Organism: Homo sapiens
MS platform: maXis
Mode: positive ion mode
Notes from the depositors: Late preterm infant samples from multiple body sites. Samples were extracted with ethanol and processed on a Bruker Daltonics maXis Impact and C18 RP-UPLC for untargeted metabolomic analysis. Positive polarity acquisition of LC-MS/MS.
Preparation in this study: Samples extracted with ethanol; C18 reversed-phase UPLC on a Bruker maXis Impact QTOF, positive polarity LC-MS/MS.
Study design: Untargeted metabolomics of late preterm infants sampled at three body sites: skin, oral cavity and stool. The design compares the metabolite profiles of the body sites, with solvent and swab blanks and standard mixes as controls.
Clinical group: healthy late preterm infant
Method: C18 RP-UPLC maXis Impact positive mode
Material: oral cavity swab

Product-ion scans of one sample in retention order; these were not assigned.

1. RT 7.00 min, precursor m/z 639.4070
m=89.0624 i=6, m=102.0703 i=1, m=121.0679 i=4, m=124.0843 i=2, m=133.0894 i=10, m=144.0808 i=4, m=147.0840 i=2, m=165.0950 i=2, m=166.0947 i=3, m=177.1164 i=5,
m=221.1424 i=1, m=247.2114 i=7, m=248.2150 i=1, m=291.2383 i=4, m=407.2142 i=3, m=451.2404 i=3, m=495.2675 i=2, m=636.3895 i=15, m=636.8926 i=10, m=637.3943 i=5,
m=637.8931 i=2, m=639.3994 i=100

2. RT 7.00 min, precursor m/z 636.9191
m=85.1045 i=15, m=87.0470 i=11, m=89.0625 i=66, m=102.0708 i=12, m=121.0681 i=38, m=124.0847 i=12, m=133.0894 i=100, m=144.0805 i=31, m=147.0840 i=24, m=165.0945 i=24,
m=166.0949 i=23, m=177.1169 i=54, m=188.1087 i=17, m=221.1446 i=13, m=247.2111 i=71, m=248.2152 i=12, m=291.2389 i=50, m=292.2422 i=11, m=363.1838 i=12, m=407.2126 i=23,
m=451.2424 i=30, m=495.2681 i=21

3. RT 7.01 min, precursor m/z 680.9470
m=89.0627 i=59, m=102.0701 i=13, m=121.0681 i=34, m=124.0842 i=16, m=133.0894 i=100, m=144.0807 i=30, m=147.0840 i=20, m=149.0986 i=13, m=165.0960 i=18, m=166.0951 i=31,
m=177.1161 i=48, m=188.1076 i=14, m=221.1446 i=12, m=247.2108 i=60, m=291.2391 i=41, m=337.1132 i=13, m=365.1443 i=37, m=407.2151 i=21, m=451.2408 i=22, m=495.2668 i=22,
m=677.4589 i=18, m=678.4630 i=13

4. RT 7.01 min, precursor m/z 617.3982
m=89.0627 i=38, m=102.0705 i=8, m=121.0679 i=28, m=133.0893 i=66, m=144.0805 i=21, m=147.0836 i=12, m=165.0950 i=15, m=166.0946 i=19, m=177.1164 i=30, m=221.1443 i=8,
m=247.2114 i=44, m=248.2153 i=9, m=291.2402 i=27, m=407.2135 i=21, m=451.2406 i=21, m=477.9984 i=14, m=495.2682 i=15, m=540.0182 i=36, m=558.0294 i=14, m=614.3757 i=100,
m=614.8799 i=65, m=615.3788 i=33

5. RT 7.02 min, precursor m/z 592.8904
m=85.1040 i=14, m=89.0623 i=62, m=102.0703 i=11, m=121.0674 i=54, m=133.0889 i=100, m=144.0802 i=31, m=147.0843 i=24, m=163.1160 i=11, m=165.0943 i=25, m=166.0938 i=20,
m=177.1159 i=50, m=188.1078 i=12, m=221.1421 i=11, m=247.2106 i=77, m=248.2140 i=14, m=291.2376 i=41, m=363.1856 i=11, m=407.2122 i=31, m=451.2406 i=33, m=495.2668 i=21,
m=589.4047 i=15, m=590.4092 i=11

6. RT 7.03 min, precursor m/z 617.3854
m=89.0619 i=6, m=121.0675 i=4, m=133.0890 i=9, m=144.0805 i=4, m=166.0929 i=3, m=177.1162 i=4, m=247.2112 i=6, m=291.2380 i=3, m=319.2306 i=14, m=320.2337 i=3,
m=393.9783 i=2, m=407.2124 i=3, m=451.2380 i=3, m=476.0018 i=2, m=477.9979 i=4, m=495.2654 i=2, m=540.0164 i=9, m=558.0285 i=4, m=614.3756 i=15, m=614.8760 i=10,
m=615.3777 i=5, m=617.3837 i=100

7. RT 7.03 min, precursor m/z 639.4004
m=89.0622 i=7, m=102.0699 i=2, m=121.0676 i=4, m=133.0888 i=11, m=144.0805 i=4, m=147.0835 i=3, m=149.0990 i=2, m=165.0948 i=2, m=166.0944 i=3, m=177.1160 i=6,
m=188.1066 i=2, m=221.1438 i=2, m=247.2107 i=6, m=248.2132 i=2, m=291.2369 i=4, m=407.2135 i=3, m=451.2376 i=3, m=495.2671 i=2, m=636.3883 i=12, m=636.8892 i=9,
m=637.3920 i=5, m=639.3976 i=100

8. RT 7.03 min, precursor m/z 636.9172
m=89.0624 i=52, m=121.0674 i=41, m=124.0837 i=15, m=133.0890 i=100, m=144.0802 i=35, m=147.0828 i=26, m=149.0989 i=14, m=165.0946 i=21, m=166.0949 i=28, m=177.1162 i=51,
m=188.1068 i=15, m=221.1422 i=20, m=247.2111 i=57, m=248.2135 i=15, m=291.2376 i=43, m=337.1114 i=59, m=338.1147 i=28, m=407.2135 i=16, m=451.2417 i=21, m=495.2691 i=16,
m=633.4329 i=35, m=634.4354 i=22

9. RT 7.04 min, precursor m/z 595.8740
m=89.0622 i=9, m=102.0710 i=3, m=121.0674 i=7, m=133.0885 i=14, m=144.0807 i=4, m=147.0834 i=4, m=149.0985 i=3, m=165.0944 i=3, m=166.0934 i=4, m=177.1161 i=7,
m=221.1414 i=2, m=247.2099 i=9, m=279.2378 i=3, m=291.2372 i=5, m=297.2480 i=3, m=407.2112 i=4, m=451.2397 i=5, m=495.2642 i=3, m=592.3619 i=8, m=592.8618 i=13,
m=593.3630 i=6, m=595.8719 i=100

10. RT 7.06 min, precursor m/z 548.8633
m=85.1037 i=14, m=89.0617 i=51, m=102.0708 i=14, m=121.0680 i=65, m=133.0894 i=100, m=144.0812 i=17, m=147.0836 i=16, m=149.0621 i=42, m=149.0995 i=24, m=150.0662 i=16,
m=163.0794 i=35, m=165.0933 i=29, m=166.0938 i=16, m=177.1154 i=47, m=247.2111 i=66, m=291.2386 i=31, m=337.1098 i=17, m=407.2126 i=25, m=451.2396 i=31, m=495.2669 i=25,
m=545.3748 i=43, m=546.3810 i=49

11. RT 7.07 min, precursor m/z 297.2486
m=67.0581 i=3, m=81.0725 i=10, m=83.0883 i=3, m=93.0717 i=5, m=95.0883 i=23, m=97.1038 i=3, m=107.0888 i=5, m=109.1037 i=13, m=113.0631 i=3, m=121.1043 i=6,
m=123.1197 i=3, m=127.0781 i=3, m=135.1193 i=6, m=141.1304 i=3, m=151.1514 i=3, m=169.1266 i=4, m=169.1633 i=33, m=170.1663 i=4, m=183.1422 i=100, m=184.1452 i=16,
m=251.2425 i=18, m=252.2481 i=3

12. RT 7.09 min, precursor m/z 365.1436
m=89.0644 i=6, m=163.0813 i=6, m=215.0333 i=4, m=353.2052 i=12, m=365.1440 i=100

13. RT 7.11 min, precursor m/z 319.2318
m=105.0364 i=8, m=131.0886 i=6, m=139.1124 i=5, m=151.0693 i=7, m=251.0820 i=6, m=317.2077 i=7, m=319.2322 i=100

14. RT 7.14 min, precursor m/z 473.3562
m=89.0634 i=2, m=121.0679 i=1, m=133.0892 i=3, m=177.1155 i=1, m=247.2130 i=1, m=251.0924 i=1, m=340.2841 i=1, m=381.3233 i=2, m=382.3258 i=1, m=409.3237 i=1,
m=427.3317 i=3, m=428.3369 i=1, m=450.2994 i=1, m=471.3073 i=1, m=471.8061 i=1, m=473.3578 i=100

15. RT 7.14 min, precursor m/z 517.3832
m=85.1051 i=1, m=89.0640 i=4, m=95.0900 i=1, m=121.0694 i=1, m=124.0844 i=1, m=133.0899 i=5, m=144.0815 i=1, m=160.0515 i=1, m=177.1158 i=3, m=188.1100 i=1,
m=221.1463 i=1, m=251.0853 i=1, m=275.1181 i=1, m=277.0971 i=1, m=289.1705 i=1, m=449.1774 i=2, m=451.2419 i=1, m=454.1848 i=1, m=472.1898 i=1, m=514.3152 i=1,
m=515.3367 i=3, m=517.3855 i=100

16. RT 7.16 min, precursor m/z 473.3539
m=71.0890 i=1, m=85.1027 i=1, m=89.0625 i=5, m=102.0721 i=1, m=124.0855 i=1, m=133.0901 i=4, m=144.0831 i=1, m=163.0333 i=1, m=177.1174 i=3, m=207.0619 i=1,
m=221.0524 i=1, m=231.0906 i=1, m=233.0784 i=1, m=251.0862 i=1, m=277.0974 i=1, m=381.3250 i=1, m=382.3334 i=1, m=419.2395 i=1, m=427.3319 i=2, m=449.1804 i=1,
m=471.3104 i=3, m=473.3586 i=100

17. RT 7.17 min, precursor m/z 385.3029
m=105.0371 i=2, m=207.0575 i=3, m=233.0784 i=1, m=251.0857 i=4, m=271.1346 i=2, m=277.0978 i=1, m=321.1267 i=2, m=362.2413 i=1, m=362.7404 i=1, m=369.1828 i=2,
m=383.2528 i=1, m=385.3038 i=100

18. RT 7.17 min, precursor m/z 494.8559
m=71.0899 i=10, m=85.1044 i=13, m=87.0480 i=8, m=89.0629 i=66, m=97.1046 i=10, m=133.0900 i=100, m=134.0932 i=10, m=144.0820 i=16, m=177.1172 i=41, m=221.1482 i=10,
m=241.2247 i=67, m=242.2245 i=11, m=251.0919 i=16, m=277.1026 i=10, m=289.1696 i=16, m=321.1346 i=8, m=333.1988 i=14, m=375.2141 i=8, m=419.2315 i=10, m=472.3124 i=10,
m=493.2604 i=13

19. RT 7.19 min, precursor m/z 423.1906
m=89.0617 i=1, m=105.0365 i=4, m=119.0905 i=1, m=133.0917 i=1, m=163.0572 i=1, m=177.1193 i=1, m=259.0889 i=1, m=301.1500 i=35, m=302.1531 i=6, m=303.1572 i=2,
m=324.3349 i=1, m=335.1946 i=2, m=339.2285 i=1, m=353.2106 i=8, m=354.2066 i=2, m=371.1800 i=2, m=371.2213 i=18, m=372.2316 i=4, m=375.2093 i=1, m=420.2924 i=31,
m=421.2973 i=9, m=423.1904 i=100

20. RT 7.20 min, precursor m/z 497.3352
m=85.1036 i=2, m=87.0471 i=2, m=89.0635 i=8, m=121.0676 i=2, m=133.0900 i=8, m=144.0804 i=2, m=166.0940 i=2, m=177.1175 i=5, m=221.1437 i=1, m=233.0764 i=1,
m=241.2235 i=5, m=251.0887 i=1, m=289.1722 i=2, m=321.1310 i=1, m=333.1995 i=2, m=375.2113 i=2, m=433.2099 i=2, m=463.2687 i=2, m=494.3268 i=16, m=494.8276 i=12,
m=495.3294 i=9, m=497.3357 i=100

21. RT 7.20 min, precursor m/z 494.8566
m=71.0884 i=18, m=85.1050 i=22, m=87.0481 i=11, m=89.0627 i=58, m=102.0702 i=19, m=133.0899 i=100, m=144.0813 i=16, m=166.0951 i=10, m=177.1169 i=54, m=207.0605 i=11,
m=221.1479 i=19, m=241.2211 i=39, m=251.0880 i=18, m=277.1036 i=17, m=289.1714 i=12, m=321.1336 i=10, m=333.1984 i=24, m=375.2122 i=18, m=492.3020 i=13, m=493.2584 i=10,
m=493.3300 i=10

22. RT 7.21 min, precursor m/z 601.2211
m=89.0635 i=3, m=105.0381 i=1, m=121.0666 i=1, m=133.0895 i=5, m=149.0642 i=1, m=163.0800 i=1, m=177.1168 i=2, m=233.0845 i=18, m=234.0872 i=3, m=261.1163 i=2,
m=261.2291 i=1, m=305.2528 i=1, m=365.1462 i=1, m=381.1050 i=24, m=382.1064 i=5, m=409.1390 i=1, m=421.1414 i=1, m=479.1801 i=11, m=480.1844 i=3, m=481.1823 i=1,
m=599.3758 i=2, m=601.2215 i=100

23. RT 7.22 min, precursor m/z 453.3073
m=71.0893 i=3, m=85.1036 i=2, m=87.0497 i=3, m=89.0632 i=14, m=124.0840 i=2, m=133.0893 i=12, m=144.0810 i=3, m=177.1160 i=6, m=207.0594 i=4, m=221.1444 i=2,
m=241.2219 i=4, m=251.0642 i=2, m=251.0882 i=7, m=275.1165 i=3, m=277.1055 i=3, m=365.1561 i=2, m=428.2851 i=5, m=450.2956 i=46, m=450.7981 i=34, m=451.3016 i=15,
m=451.8049 i=2, m=453.3058 i=100

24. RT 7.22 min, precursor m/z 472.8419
m=71.0873 i=9, m=80.0590 i=9, m=85.1057 i=15, m=89.0636 i=56, m=133.0900 i=100, m=144.0822 i=12, m=149.0645 i=8, m=177.1178 i=45, m=178.1209 i=8, m=207.0596 i=13,
m=221.1466 i=14, m=249.0499 i=9, m=251.0881 i=19, m=277.1036 i=20, m=289.1649 i=12, m=333.2007 i=12, m=375.2064 i=10, m=419.2351 i=11, m=449.1771 i=17, m=450.2993 i=17,
m=450.8014 i=11, m=471.3360 i=17

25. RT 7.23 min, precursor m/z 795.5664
m=89.0634 i=1, m=133.0902 i=1, m=177.1169 i=1, m=792.6135 i=1, m=793.5469 i=1, m=795.5672 i=100

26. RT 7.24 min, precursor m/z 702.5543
m=71.0889 i=5, m=85.1042 i=15, m=87.0470 i=5, m=89.0628 i=55, m=99.1197 i=7, m=111.1204 i=5, m=113.1365 i=8, m=117.0948 i=8, m=127.1526 i=8, m=133.0892 i=100,
m=134.0933 i=7, m=175.1006 i=7, m=177.1166 i=51, m=178.1200 i=6, m=221.1434 i=16, m=265.1697 i=6, m=271.2710 i=5, m=315.2969 i=9, m=503.3184 i=9, m=685.5279 i=27,
m=686.5295 i=11, m=702.5550 i=49

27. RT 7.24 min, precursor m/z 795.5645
m=133.0898 i=1, m=792.6178 i=1, m=793.5480 i=1, m=795.5656 i=100

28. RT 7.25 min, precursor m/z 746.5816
m=85.1045 i=10, m=87.0474 i=5, m=89.0628 i=43, m=99.1192 i=6, m=113.1364 i=8, m=117.0945 i=8, m=127.1516 i=7, m=131.0736 i=7, m=133.0894 i=100, m=134.0929 i=7,
m=175.1007 i=5, m=177.1168 i=54, m=178.1208 i=5, m=221.1445 i=14, m=227.2421 i=5, m=265.1734 i=8, m=271.2712 i=6, m=315.2961 i=8, m=547.3471 i=7, m=729.5547 i=28,
m=730.5615 i=12, m=746.5826 i=61

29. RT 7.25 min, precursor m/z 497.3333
m=71.0893 i=1, m=85.1036 i=2, m=89.0630 i=9, m=102.0694 i=2, m=133.0888 i=10, m=144.0808 i=1, m=166.0967 i=2, m=177.1164 i=7, m=221.1453 i=2, m=241.2211 i=4,
m=251.0882 i=2, m=289.1713 i=1, m=319.1484 i=1, m=333.1924 i=2, m=375.2066 i=2, m=459.3079 i=1, m=472.3146 i=2, m=494.3270 i=21, m=494.8249 i=17, m=495.3249 i=10,
m=495.8289 i=3, m=497.3326 i=100

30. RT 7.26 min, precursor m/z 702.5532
m=71.0890 i=7, m=85.1037 i=9, m=89.0627 i=54, m=99.1193 i=5, m=113.1356 i=8, m=117.0948 i=8, m=127.1521 i=9, m=131.0736 i=5, m=133.0893 i=100, m=134.0932 i=7,
m=175.1006 i=5, m=177.1163 i=53, m=183.2157 i=5, m=221.1442 i=15, m=265.1713 i=5, m=271.2718 i=6, m=309.1979 i=4, m=315.2967 i=7, m=503.3187 i=8, m=685.5264 i=23,
m=686.5289 i=10, m=702.5527 i=43

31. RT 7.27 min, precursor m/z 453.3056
m=80.0571 i=3, m=85.1037 i=7, m=89.0633 i=16, m=102.0693 i=2, m=124.0823 i=2, m=133.0898 i=13, m=177.1168 i=8, m=181.0460 i=2, m=207.0585 i=5, m=241.2214 i=6,
m=251.0854 i=8, m=277.1021 i=5, m=321.1324 i=3, m=333.1955 i=3, m=409.1825 i=2, m=428.2833 i=7, m=428.7836 i=4, m=450.2966 i=72, m=450.7980 i=50, m=451.2937 i=15,
m=451.7980 i=4, m=453.3053 i=100

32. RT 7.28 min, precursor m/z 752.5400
m=751.5367 i=100, m=752.5402 i=40

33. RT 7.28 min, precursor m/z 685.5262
m=85.1036 i=13, m=89.0627 i=53, m=99.1202 i=6, m=117.0959 i=4, m=127.1508 i=9, m=131.0741 i=4, m=133.0894 i=100, m=134.0925 i=5, m=175.1020 i=8, m=177.1170 i=53,
m=221.1437 i=8, m=227.2426 i=5, m=265.1698 i=4, m=355.2941 i=4, m=362.2436 i=4, m=503.3171 i=4, m=619.4543 i=5, m=651.3880 i=11, m=652.3956 i=4, m=682.4490 i=6,
m=683.3981 i=4, m=683.4502 i=10

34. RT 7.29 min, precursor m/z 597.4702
m=71.0885 i=5, m=85.1040 i=22, m=87.0466 i=7, m=89.0623 i=83, m=90.0651 i=5, m=113.1357 i=6, m=117.0937 i=5, m=127.1502 i=6, m=131.0731 i=3, m=133.0890 i=100,
m=134.0930 i=10, m=144.0798 i=5, m=177.1157 i=43, m=178.1211 i=6, m=183.2145 i=4, m=221.1435 i=9, m=261.2281 i=4, m=318.2119 i=4, m=362.2401 i=4, m=415.2626 i=5,
m=563.3373 i=5, m=595.3958 i=21

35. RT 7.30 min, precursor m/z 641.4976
m=71.0879 i=8, m=85.1036 i=12, m=87.0479 i=5, m=89.0622 i=71, m=90.0661 i=4, m=99.1198 i=6, m=111.1212 i=4, m=113.1340 i=5, m=117.0957 i=5, m=127.1511 i=8,
m=131.0746 i=4, m=133.0891 i=100, m=134.0926 i=5, m=144.0837 i=4, m=175.1017 i=4, m=177.1162 i=46, m=221.1442 i=10, m=265.1720 i=4, m=315.2984 i=4, m=459.2897 i=4,
m=607.3680 i=7, m=639.4201 i=10

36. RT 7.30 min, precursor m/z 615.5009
m=71.0889 i=4, m=85.1039 i=13, m=89.0624 i=50, m=99.1190 i=6, m=111.1191 i=4, m=113.1352 i=8, m=117.0941 i=6, m=127.1505 i=6, m=133.0893 i=100, m=134.0923 i=9,
m=177.1162 i=53, m=183.2153 i=6, m=221.1424 i=13, m=227.2407 i=5, m=265.1721 i=6, m=271.2686 i=6, m=315.2974 i=8, m=415.2634 i=18, m=416.2650 i=4, m=597.4708 i=32,
m=598.4720 i=12, m=615.5029 i=7

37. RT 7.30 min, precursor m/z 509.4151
m=71.0889 i=17, m=85.1042 i=32, m=87.0464 i=8, m=89.0625 i=79, m=90.0655 i=7, m=99.1194 i=6, m=111.1190 i=11, m=113.1163 i=5, m=117.0932 i=5, m=133.0889 i=100,
m=134.0928 i=10, m=177.1160 i=61, m=221.1479 i=6, m=283.1783 i=5, m=296.1995 i=5, m=327.2067 i=14, m=333.1999 i=10, m=377.2177 i=8, m=415.1919 i=5, m=433.2022 i=8,
m=475.2795 i=12, m=507.3402 i=49

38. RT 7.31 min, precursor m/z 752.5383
m=751.5355 i=100, m=752.5387 i=40

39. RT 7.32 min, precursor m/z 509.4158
m=69.0735 i=5, m=71.0884 i=14, m=85.1045 i=22, m=87.0465 i=5, m=89.0624 i=96, m=90.0655 i=5, m=97.1035 i=5, m=99.1180 i=5, m=111.1199 i=5, m=133.0889 i=100,
m=134.0936 i=8, m=144.0798 i=5, m=177.1172 i=37, m=283.1790 i=6, m=289.1667 i=9, m=290.1735 i=6, m=327.2069 i=9, m=333.1939 i=12, m=377.2208 i=7, m=433.2029 i=6,
m=475.2816 i=8, m=507.3392 i=25

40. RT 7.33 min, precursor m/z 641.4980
m=71.0896 i=5, m=85.1040 i=18, m=87.0455 i=6, m=89.0623 i=63, m=99.1204 i=5, m=111.1194 i=4, m=113.1358 i=10, m=117.0944 i=8, m=127.1506 i=7, m=133.0889 i=100,
m=134.0925 i=7, m=177.1158 i=50, m=178.1185 i=4, m=183.2152 i=5, m=221.1443 i=10, m=227.2410 i=4, m=271.2709 i=5, m=315.2976 i=4, m=406.2703 i=4, m=459.2878 i=4,
m=607.3594 i=6, m=638.4241 i=5

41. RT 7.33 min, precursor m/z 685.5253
m=71.0886 i=5, m=85.1035 i=11, m=87.0467 i=5, m=89.0629 i=58, m=99.1180 i=7, m=111.1207 i=5, m=113.1353 i=7, m=117.0926 i=9, m=127.1513 i=8, m=131.0727 i=7,
m=133.0889 i=100, m=134.0915 i=8, m=177.1166 i=43, m=183.2158 i=7, m=221.1432 i=12, m=227.2408 i=5, m=315.2996 i=4, m=355.2888 i=9, m=503.3188 i=7, m=651.3928 i=10,
m=682.4178 i=4, m=682.4650 i=5

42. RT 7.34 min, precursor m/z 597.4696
m=71.0883 i=5, m=85.1034 i=12, m=87.0471 i=4, m=89.0626 i=63, m=111.1186 i=4, m=113.1351 i=6, m=117.0942 i=8, m=127.1515 i=5, m=133.0892 i=100, m=134.0920 i=6,
m=177.1163 i=43, m=221.1450 i=8, m=227.2423 i=4, m=239.1522 i=4, m=271.2696 i=4, m=283.1826 i=4, m=362.2436 i=4, m=371.2376 i=5, m=415.2645 i=6, m=563.3406 i=6,
m=583.4540 i=4, m=595.3948 i=4

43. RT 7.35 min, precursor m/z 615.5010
m=71.0891 i=6, m=85.1040 i=11, m=89.0623 i=54, m=99.1194 i=5, m=113.1351 i=7, m=117.0936 i=6, m=127.1513 i=8, m=133.0892 i=100, m=134.0924 i=6, m=177.1161 i=49,
m=178.1196 i=4, m=183.2156 i=9, m=221.1425 i=10, m=227.2419 i=7, m=265.1692 i=4, m=271.2699 i=8, m=315.2957 i=8, m=371.2357 i=4, m=415.2621 i=14, m=597.4711 i=29,
m=598.4756 i=10, m=615.4989 i=7

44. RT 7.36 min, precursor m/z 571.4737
m=85.1041 i=15, m=89.0623 i=53, m=99.1193 i=4, m=111.1190 i=4, m=113.1353 i=6, m=127.1514 i=6, m=133.0888 i=100, m=134.0927 i=6, m=177.1159 i=48, m=178.1190 i=5,
m=183.2155 i=7, m=221.1417 i=9, m=227.2419 i=6, m=239.1535 i=4, m=265.1679 i=4, m=271.2686 i=6, m=283.1824 i=6, m=315.2951 i=6, m=327.2083 i=6, m=371.2359 i=20,
m=553.4423 i=26, m=554.4459 i=9

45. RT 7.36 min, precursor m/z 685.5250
m=85.1043 i=14, m=87.0468 i=5, m=89.0623 i=59, m=99.1200 i=6, m=113.1346 i=10, m=117.0959 i=6, m=127.1517 i=8, m=131.0728 i=5, m=133.0890 i=100, m=134.0921 i=11,
m=175.0982 i=4, m=177.1163 i=49, m=178.1207 i=4, m=183.2148 i=14, m=221.1450 i=10, m=355.2923 i=8, m=415.2819 i=4, m=450.2937 i=9, m=503.3221 i=4, m=651.3888 i=14,
m=682.4545 i=5, m=683.4479 i=6

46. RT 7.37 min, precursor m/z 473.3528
m=89.0628 i=2, m=133.0890 i=2, m=177.1165 i=1, m=207.0578 i=1, m=251.0846 i=1, m=277.1020 i=1, m=450.2952 i=1, m=473.3555 i=100

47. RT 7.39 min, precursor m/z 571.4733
m=71.0887 i=5, m=85.1036 i=14, m=89.0625 i=55, m=90.0661 i=4, m=99.1187 i=4, m=113.1350 i=7, m=127.1513 i=6, m=133.0890 i=100, m=134.0923 i=8, m=141.1681 i=4,
m=177.1161 i=48, m=178.1187 i=4, m=183.2146 i=10, m=221.1425 i=11, m=271.2689 i=7, m=283.1821 i=5, m=315.2964 i=6, m=327.2092 i=6, m=371.2352 i=22, m=372.2428 i=4,
m=553.4445 i=28, m=554.4435 i=10

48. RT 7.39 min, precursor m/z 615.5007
m=71.0887 i=5, m=85.1037 i=11, m=89.0625 i=46, m=99.1196 i=4, m=111.1200 i=4, m=113.1348 i=7, m=117.0938 i=6, m=127.1512 i=6, m=133.0892 i=100, m=134.0924 i=7,
m=177.1160 i=47, m=178.1190 i=4, m=183.2145 i=15, m=221.1431 i=11, m=227.2419 i=5, m=265.1707 i=5, m=271.2701 i=6, m=315.2954 i=6, m=415.2639 i=15, m=597.4701 i=24,
m=598.4745 i=9, m=615.5019 i=5

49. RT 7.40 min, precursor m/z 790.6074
m=85.1048 i=8, m=87.0470 i=6, m=89.0625 i=46, m=99.1193 i=5, m=113.1348 i=11, m=117.0933 i=9, m=127.1512 i=11, m=131.0730 i=7, m=133.0889 i=100, m=134.0921 i=8,
m=177.1161 i=63, m=178.1206 i=7, m=183.2150 i=23, m=221.1427 i=15, m=227.2403 i=8, m=265.1706 i=5, m=271.2686 i=16, m=315.2957 i=11, m=591.3715 i=7, m=773.5777 i=23,
m=774.5851 i=12, m=790.6074 i=72

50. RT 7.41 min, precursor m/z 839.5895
m=89.0629 i=1, m=133.0889 i=2, m=177.1175 i=1, m=836.6414 i=1, m=839.5899 i=100

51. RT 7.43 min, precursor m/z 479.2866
m=85.1029 i=3, m=89.0621 i=9, m=109.0073 i=2, m=133.0887 i=15, m=137.0030 i=43, m=147.0230 i=3, m=155.0135 i=3, m=173.0030 i=2, m=175.0181 i=3, m=177.1157 i=7,
m=191.0146 i=16, m=193.0659 i=4, m=200.9984 i=8, m=219.0098 i=100, m=220.0127 i=10, m=237.0200 i=10, m=275.0740 i=5, m=283.1805 i=5, m=293.0847 i=9, m=349.1483 i=8,
m=465.3898 i=2, m=477.3270 i=2

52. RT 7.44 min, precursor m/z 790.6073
m=85.1037 i=8, m=87.0475 i=5, m=89.0624 i=49, m=113.1349 i=5, m=117.0935 i=9, m=127.1506 i=8, m=131.0738 i=5, m=133.0892 i=100, m=134.0920 i=8, m=175.0999 i=6,
m=177.1158 i=50, m=178.1195 i=4, m=183.2141 i=25, m=221.1426 i=14, m=227.2421 i=8, m=265.1699 i=6, m=271.2678 i=9, m=315.2964 i=9, m=591.3697 i=5, m=773.5786 i=19,
m=774.5828 i=11, m=790.6076 i=59

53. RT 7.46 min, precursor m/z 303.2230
m=71.0154 i=23, m=89.0260 i=100, m=90.0288 i=5, m=99.0101 i=4, m=107.0369 i=2, m=117.0216 i=2, m=134.9751 i=2, m=145.0891 i=20, m=146.0914 i=2, m=147.0361 i=2,
m=149.0547 i=2, m=155.0762 i=2, m=165.0463 i=2, m=179.0044 i=4, m=181.0071 i=1, m=201.1520 i=2, m=205.0194 i=3, m=222.0233 i=3, m=223.0292 i=2, m=249.0478 i=4,
m=293.0758 i=4

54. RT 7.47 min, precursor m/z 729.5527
m=85.1035 i=9, m=87.0470 i=12, m=89.0619 i=60, m=90.0656 i=6, m=113.1358 i=6, m=117.0942 i=9, m=133.0886 i=100, m=134.0927 i=9, m=175.1003 i=5, m=177.1160 i=45,
m=183.2159 i=18, m=221.1439 i=7, m=271.2680 i=6, m=315.2928 i=7, m=429.2583 i=6, m=431.2543 i=10, m=445.2395 i=15, m=663.4792 i=12, m=680.4488 i=8, m=695.4192 i=40,
m=696.4259 i=12, m=726.4796 i=7

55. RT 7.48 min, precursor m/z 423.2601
m=134.9872 i=9, m=152.9984 i=43, m=154.0016 i=1, m=162.9829 i=32, m=163.9863 i=2, m=171.0092 i=1, m=180.9938 i=100, m=181.9972 i=4, m=182.9982 i=1, m=199.0047 i=16,
m=237.0577 i=4, m=255.0683 i=1, m=311.1321 i=1

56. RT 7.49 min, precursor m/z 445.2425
m=177.0329 i=2, m=179.0720 i=8, m=259.0398 i=7, m=277.0504 i=1, m=287.1094 i=2, m=315.1042 i=9, m=316.1076 i=1, m=333.1147 i=6, m=343.1725 i=2, m=371.1685 i=2,
m=389.1788 i=13, m=390.1824 i=2, m=443.3445 i=100, m=445.2430 i=29

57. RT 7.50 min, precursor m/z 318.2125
m=95.0867 i=4, m=137.0165 i=5, m=139.0553 i=5, m=149.0644 i=12, m=150.0648 i=10, m=161.0686 i=19, m=163.0323 i=13, m=181.0426 i=12, m=183.0826 i=10, m=189.0463 i=4,
m=205.0958 i=10, m=207.0582 i=27, m=225.0676 i=10, m=227.1083 i=12, m=233.0745 i=20, m=251.0863 i=34, m=252.0866 i=4, m=277.1038 i=19, m=278.1046 i=4, m=296.2007 i=14,
m=296.7036 i=8, m=318.2132 i=100

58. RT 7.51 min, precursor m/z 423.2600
m=106.9919 i=1, m=134.9872 i=12, m=152.9984 i=49, m=154.0016 i=2, m=162.9828 i=35, m=163.9864 i=2, m=171.0095 i=1, m=180.9938 i=100, m=181.9969 i=4, m=182.9980 i=1,
m=199.0046 i=16, m=237.0580 i=4, m=255.0685 i=1, m=311.1320 i=1

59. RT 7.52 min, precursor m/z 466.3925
m=71.0878 i=16, m=73.0677 i=4, m=85.1031 i=20, m=87.0441 i=3, m=89.0623 i=100, m=99.1207 i=4, m=113.1360 i=4, m=127.1497 i=4, m=133.0894 i=87, m=134.0918 i=5,
m=161.0662 i=4, m=177.1155 i=28, m=180.9950 i=4, m=183.2163 i=4, m=195.1249 i=4, m=205.0191 i=6, m=239.1537 i=6, m=252.1718 i=17, m=283.1816 i=13, m=387.2261 i=7,
m=431.2541 i=16, m=432.2618 i=4

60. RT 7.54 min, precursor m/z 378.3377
m=71.0887 i=21, m=83.0881 i=3, m=85.1037 i=26, m=89.0619 i=100, m=90.0660 i=4, m=95.0901 i=4, m=107.0732 i=4, m=113.1360 i=4, m=133.0889 i=59, m=134.0908 i=5,
m=145.1019 i=4, m=147.0494 i=3, m=147.1221 i=6, m=151.1003 i=12, m=159.1225 i=3, m=177.1163 i=10, m=179.0034 i=8, m=183.2139 i=4, m=195.1275 i=28, m=197.0162 i=5,
m=213.1649 i=4, m=273.2690 i=3

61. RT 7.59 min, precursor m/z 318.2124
m=105.0350 i=6, m=139.0553 i=4, m=145.0190 i=7, m=148.0593 i=4, m=149.0627 i=13, m=150.0664 i=7, m=161.0680 i=14, m=163.0301 i=15, m=181.0411 i=10, m=183.0817 i=10,
m=189.0483 i=7, m=205.0959 i=9, m=207.0579 i=37, m=225.0690 i=6, m=227.1058 i=12, m=233.0751 i=22, m=251.0845 i=44, m=252.0894 i=4, m=277.1008 i=28, m=278.1032 i=5,
m=296.2002 i=13, m=318.2124 i=100

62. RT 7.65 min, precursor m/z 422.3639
m=71.0894 i=15, m=85.1037 i=18, m=87.0470 i=4, m=89.0621 i=100, m=90.0645 i=4, m=133.0894 i=65, m=134.9855 i=5, m=151.1022 i=3, m=152.9974 i=18, m=162.9825 i=10,
m=177.1156 i=16, m=179.0014 i=5, m=180.9927 i=40, m=183.2173 i=3, m=195.1269 i=11, m=199.0048 i=8, m=205.0190 i=10, m=237.0563 i=4, m=239.1535 i=14, m=240.1611 i=6,
m=361.2155 i=4, m=387.2299 i=12

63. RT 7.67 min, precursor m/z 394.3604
m=71.0886 i=11, m=81.0727 i=2, m=85.1029 i=20, m=87.0465 i=3, m=89.0619 i=100, m=90.0638 i=3, m=99.1186 i=3, m=107.0716 i=9, m=127.1528 i=3, m=133.0880 i=64,
m=134.0923 i=3, m=141.1656 i=3, m=147.1208 i=3, m=151.0995 i=18, m=157.1048 i=3, m=159.1205 i=3, m=177.1151 i=16, m=183.2157 i=3, m=195.1258 i=68, m=196.1294 i=7,
m=377.3313 i=9, m=391.7618 i=3
